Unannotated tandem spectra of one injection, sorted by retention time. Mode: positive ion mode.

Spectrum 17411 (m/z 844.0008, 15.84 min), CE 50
{767.4443  100, 749.4329  79, 654.3562  60, 616.4588  63, 509.0815  50, 473.9531  58}

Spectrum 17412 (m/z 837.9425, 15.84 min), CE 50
{498.9060  34, 348.2885  34, 221.0821  35, 129.1023  41, 110.0715  100}

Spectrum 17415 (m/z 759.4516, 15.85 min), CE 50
{756.4307  100, 728.4414  75}

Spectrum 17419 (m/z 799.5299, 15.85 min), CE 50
{795.9566  63, 769.4396  59, 767.4528  100, 737.8265  59, 656.3593  49, 622.3311  51, 574.7214  48, 467.1844  54, 441.1840  49}

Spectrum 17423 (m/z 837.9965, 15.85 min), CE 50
{524.2883  36, 228.4278  42, 225.1251  39, 217.6755  42, 164.4529  41, 154.5820  36, 154.2240  35, 110.0714  100}

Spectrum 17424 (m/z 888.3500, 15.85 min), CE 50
{245.4010  18, 228.5407  16, 228.4329  18, 199.7570  20, 153.7526  18, 144.4192  16, 129.1025  37, 120.0809  30, 110.0713  100, 94.1449  19}

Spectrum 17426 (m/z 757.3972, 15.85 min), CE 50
{754.2098  41, 749.4410  37, 708.3511  41, 664.0069  36, 655.3682  41, 654.3572  100, 637.3369  57, 553.3052  39, 538.2300  47, 467.1871  57}

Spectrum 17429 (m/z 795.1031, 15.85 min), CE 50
{311.2550  73, 150.0994  68, 110.0710  100, 105.0692  77}

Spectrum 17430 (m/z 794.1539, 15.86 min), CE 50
{279.9953  54, 110.0713  100, 86.0963  76, 84.8774  46, 84.0809  92}

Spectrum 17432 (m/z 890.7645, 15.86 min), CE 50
{866.4984  44, 820.4819  33, 772.4254  34, 768.4467  37, 767.4390  97, 749.4431  31, 655.3612  40, 654.3560  100, 637.3326  30, 553.3115  47}

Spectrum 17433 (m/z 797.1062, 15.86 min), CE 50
{767.4421  97, 749.4427  35, 655.3624  37, 654.3551  100, 553.3090  66, 538.2252  36, 524.2510  39, 508.2990  30, 467.1896  46, 466.2794  27}

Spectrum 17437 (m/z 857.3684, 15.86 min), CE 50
{824.3322  50, 726.4283  54, 725.9344  100}

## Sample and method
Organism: Homo sapiens (uninfected)
Mass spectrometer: Thermo Orbitrap Exploris 240
Sample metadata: time: 12 h; health: uninfected; treatment: vehicle (DMSO); material: red blood cells; chromatography: HILIC; Atlantis Premier BEH Z-HILIC (100 x 2.1mm, 1.7um)
Study: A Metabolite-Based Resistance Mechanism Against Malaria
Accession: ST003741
